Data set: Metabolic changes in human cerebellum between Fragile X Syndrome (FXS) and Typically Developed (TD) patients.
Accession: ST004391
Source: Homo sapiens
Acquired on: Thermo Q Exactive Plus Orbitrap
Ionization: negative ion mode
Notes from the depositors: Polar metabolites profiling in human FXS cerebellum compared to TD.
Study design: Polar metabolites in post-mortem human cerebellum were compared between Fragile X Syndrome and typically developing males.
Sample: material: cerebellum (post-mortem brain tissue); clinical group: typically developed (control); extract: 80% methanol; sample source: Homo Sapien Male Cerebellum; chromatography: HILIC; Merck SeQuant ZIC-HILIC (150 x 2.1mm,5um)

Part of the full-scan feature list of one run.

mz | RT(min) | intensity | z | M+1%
94.979 | 9.04 | 8.1e5 | - | -
129.091 | 9.04 | 7.8e5 | - | -
339.040 | 9.04 | 6.6e5 | 1 | 17
171.006 | 9.04 | 4.6e5 | 1 | 7
217.083 | 9.04 | 4.4e5 | 1 | 10
154.011 | 9.04 | 2.4e5 | - | -
106.040 | 9.09 | 6.3e5 | - | -
117.018 | 9.09 | 3.5e5 | - | -
91.021 | 9.12 | 2.4e5 | - | -
273.038 | 9.12 | 5.3e5 | - | -
117.927 | 9.14 | 4.5e5 | - | -
134.894 | 9.14 | 2.8e5 | - | -
247.094 | 9.14 | 2.4e5 | - | -
80.964 | 9.16 | 2.5e5 | - | -
117.018 | 9.19 | 4.5e6 | - | -
178.902 | 9.21 | 3.6e5 | - | -
230.114 | 9.22 | 2.4e5 | 1 | 11
134.894 | 9.26 | 3.8e5 | - | -
117.018 | 9.29 | 6.9e6 | 1 | 4
147.029 | 9.29 | 2.4e6 | 1 | 6
129.018 | 9.29 | 4.3e5 | 1 | 6
73.028 | 9.29 | 3.3e5 | - | -
90.932 | 9.31 | 2.4e5 | - | -
114.933 | 9.31 | 2.4e5 | - | -
117.927 | 9.36 | 5.4e5 | - | -
258.039 | 9.36 | 4.0e5 | 1 | 8
115.075 | 9.38 | 5.8e5 | - | -
146.045 | 9.43 | 4.1e5 | - | -
115.075 | 9.46 | 5.4e5 | - | -
80.964 | 9.48 | 2.9e5 | - | -
239.016 | 9.51 | 1.1e6 | 1 | 6
78.958 | 9.51 | 2.9e5 | - | -
229.083 | 9.53 | 2.6e5 | 1 | 12
202.119 | 9.53 | 2.4e5 | 1 | 11
194.905 | 9.55 | 1.4e6 | - | -
106.040 | 9.55 | 7.2e5 | 1 | 4
140.011 | 9.58 | 2.6e6 | 1 | 3
239.937 | 9.58 | 3.0e5 | - | -
233.078 | 9.58 | 4.1e5 | 1 | 12
216.853 | 9.63 | 3.0e5 | - | -
96.968 | 9.65 | 4.3e6 | - | -
78.958 | 9.65 | 1.9e6 | - | -
296.820 | 9.68 | 9.5e5 | 1 | 24
80.964 | 9.70 | 2.7e5 | - | -
216.928 | 9.72 | 3.2e5 | - | -
412.883 | 9.72 | 2.4e5 | - | -
78.958 | 9.75 | 3.6e6 | - | -
292.924 | 9.75 | 1.5e6 | - | -
314.906 | 9.75 | 3.4e5 | - | -
194.946 | 9.77 | 9.5e6 | - | -
333.060 | 9.77 | 3.9e6 | 1 | 10
134.017 | 9.77 | 6.6e5 | - | -
423.162 | 9.77 | 4.1e5 | 1 | 20
409.146 | 9.77 | 3.3e5 | 1 | 20
437.177 | 9.77 | 2.5e5 | 1 | 22
96.968 | 9.80 | 1.4e7 | - | -
176.935 | 9.80 | 4.5e6 | - | -
89.023 | 9.80 | 1.5e6 | - | -
93.033 | 9.80 | 1.4e6 | 1 | 9
254.913 | 9.80 | 3.3e5 | - | -
179.884 | 9.80 | 3.1e5 | 1 | 12
259.023 | 9.80 | 5.2e5 | - | -
196.894 | 9.82 | 2.1e7 | - | -
179.055 | 9.82 | 1.5e7 | 1 | 7
178.884 | 9.82 | 2.8e6 | - | -
197.894 | 9.82 | 2.3e6 | 1 | 14
194.900 | 9.82 | 1.0e6 | - | -
221.060 | 9.82 | 8.9e5 | 1 | 8
115.075 | 9.82 | 6.2e5 | - | -
161.045 | 9.82 | 6.0e5 | 1 | 8
198.893 | 9.82 | 5.9e5 | 1 | 5
94.979 | 9.82 | 5.7e5 | - | -
276.980 | 9.82 | 4.4e5 | - | -
225.061 | 9.82 | 3.5e5 | 1 | 10
277.033 | 9.82 | 1.8e6 | 1 | 7
135.029 | 9.84 | 3.8e5 | - | -
121.028 | 9.84 | 2.7e5 | - | -
133.991 | 9.84 | 2.5e5 | - | -
319.037 | 9.84 | 2.3e5 | 1 | 11
278.982 | 9.85 | 1.2e6 | - | -
231.098 | 9.85 | 2.9e5 | 1 | 8
133.013 | 9.87 | 3.3e7 | 1 | 5
96.968 | 9.87 | 1.2e7 | - | -
115.003 | 9.87 | 2.5e6 | 1 | 5
89.023 | 9.87 | 1.4e6 | - | -
106.040 | 9.87 | 8.3e5 | 1 | 5
143.107 | 9.87 | 3.8e5 | - | -
107.035 | 9.87 | 2.7e5 | - | -
146.024 | 9.87 | 2.6e5 | - | -
129.091 | 9.89 | 7.8e5 | - | -
232.939 | 9.92 | 4.2e5 | - | -
80.964 | 9.92 | 3.1e5 | - | -
203.067 | 10.04 | 2.4e5 | 1 | 11
96.968 | 10.09 | 4.0e6 | - | -
166.053 | 10.09 | 3.5e5 | - | -
135.029 | 10.13 | 5.4e5 | 1 | 5
306.940 | 10.16 | 4.2e5 | 1 | 12
565.049 | 10.16 | 3.8e5 | 1 | 18
121.028 | 10.21 | 2.5e5 | - | -
96.968 | 10.28 | 2.7e6 | - | -
90.932 | 10.30 | 2.6e5 | - | -
94.979 | 10.33 | 5.4e5 | - | -
259.022 | 10.35 | 7.3e5 | 1 | 8
106.040 | 10.38 | 7.3e5 | - | -
94.979 | 10.43 | 5.3e5 | - | -
481.001 | 10.43 | 4.6e5 | 1 | 16
425.081 | 10.43 | 2.4e5 | 1 | 15
106.040 | 10.45 | 6.6e5 | 1 | 6
166.053 | 10.45 | 4.1e5 | - | -
107.035 | 10.45 | 2.6e5 | - | -
303.084 | 10.48 | 8.8e6 | 1 | 12
403.009 | 10.48 | 6.2e6 | 1 | 21
285.073 | 10.48 | 2.1e6 | 1 | 11
401.061 | 10.48 | 1.0e6 | 1 | 12
151.037 | 10.48 | 4.7e5 | 2 | 13
134.894 | 10.48 | 2.4e5 | - | -
607.175 | 10.48 | 2.4e5 | 1 | 26
401.015 | 10.50 | 3.2e5 | 1 | 12
166.053 | 10.57 | 3.9e5 | - | -
259.023 | 10.67 | 1.6e6 | 1 | 6
115.075 | 10.67 | 5.4e5 | - | -
358.948 | 10.67 | 2.6e5 | 1 | 15
106.040 | 10.77 | 6.9e5 | - | -
115.075 | 10.82 | 5.3e5 | - | -
166.053 | 10.82 | 4.4e5 | - | -
91.021 | 10.91 | 2.4e5 | - | -
115.075 | 10.96 | 5.7e5 | - | -
143.107 | 10.96 | 3.6e5 | - | -
80.964 | 10.99 | 2.5e5 | - | -
106.040 | 11.01 | 1.0e6 | - | -
107.035 | 11.01 | 4.5e5 | - | -
78.958 | 11.01 | 2.5e5 | - | -
145.051 | 11.01 | 2.5e5 | - | -
143.107 | 11.04 | 3.5e5 | - | -
96.959 | 11.09 | 2.0e6 | - | -
216.853 | 11.09 | 6.8e5 | - | -
196.885 | 11.09 | 4.6e5 | - | -
138.970 | 11.09 | 3.9e5 | - | -
115.075 | 11.11 | 5.7e5 | - | -
94.979 | 11.11 | 5.6e5 | - | -
121.028 | 11.13 | 2.5e5 | - | -
91.021 | 11.13 | 2.4e5 | - | -
166.053 | 11.16 | 4.2e5 | - | -
117.927 | 11.18 | 5.6e5 | - | -
106.040 | 11.18 | 5.2e5 | - | -
96.968 | 11.26 | 7.4e5 | - | -
90.932 | 11.26 | 3.6e5 | - | -
106.040 | 11.28 | 5.4e5 | - | -
115.075 | 11.30 | 6.0e5 | - | -
80.964 | 11.30 | 2.4e5 | - | -
96.968 | 11.40 | 6.8e5 | - | -
117.928 | 11.40 | 5.5e5 | - | -
194.905 | 11.45 | 1.3e6 | - | -
106.040 | 11.45 | 5.2e5 | - | -
114.933 | 11.45 | 2.5e5 | - | -
94.979 | 11.48 | 5.0e5 | - | -
131.082 | 11.50 | 6.0e5 | - | -
143.107 | 11.52 | 3.8e5 | - | -
94.979 | 11.60 | 4.9e5 | - | -
116.927 | 11.62 | 4.9e6 | 1 | 0
146.965 | 11.62 | 2.6e5 | - | -
114.933 | 11.62 | 2.5e5 | - | -
80.964 | 11.64 | 2.6e5 | - | -
166.054 | 11.67 | 4.5e5 | - | -
94.979 | 11.69 | 4.7e5 | - | -
134.894 | 11.69 | 2.6e5 | - | -
115.075 | 11.74 | 5.6e5 | - | -
114.933 | 11.84 | 2.6e5 | - | -
96.968 | 11.86 | 5.4e5 | - | -
91.021 | 11.89 | 2.5e5 | - | -
106.040 | 12.01 | 7.5e5 | - | -
115.075 | 12.01 | 5.7e5 | - | -
166.053 | 12.01 | 4.9e5 | - | -
109.040 | 12.01 | 2.9e5 | - | -
80.964 | 12.01 | 2.4e5 | - | -
143.107 | 12.03 | 3.7e5 | - | -
106.040 | 12.08 | 2.5e5 | - | -
115.075 | 12.10 | 5.7e5 | - | -
96.968 | 12.10 | 4.8e5 | - | -
166.053 | 12.10 | 4.6e5 | - | -
121.028 | 12.18 | 2.5e5 | - | -
134.894 | 12.18 | 2.3e5 | - | -
106.040 | 12.20 | 5.5e5 | - | -
115.075 | 12.25 | 5.3e5 | - | -
90.932 | 12.25 | 3.6e5 | - | -
166.053 | 12.27 | 4.7e5 | - | -
106.040 | 12.30 | 5.6e5 | - | -
146.965 | 12.30 | 2.3e5 | - | -
115.075 | 12.35 | 5.6e5 | - | -
115.075 | 12.39 | 5.6e5 | - | -
106.040 | 12.44 | 8.1e5 | - | -
166.053 | 12.44 | 4.6e5 | - | -
107.035 | 12.44 | 3.0e5 | - | -
115.075 | 12.47 | 5.4e5 | - | -
146.965 | 12.49 | 4.2e5 | - | -
94.979 | 12.52 | 5.2e5 | - | -
230.151 | 12.52 | 4.0e5 | 1 | 11
109.039 | 12.52 | 2.7e5 | - | -
145.097 | 12.54 | 2.4e6 | 1 | 7
166.053 | 12.56 | 4.9e5 | - | -
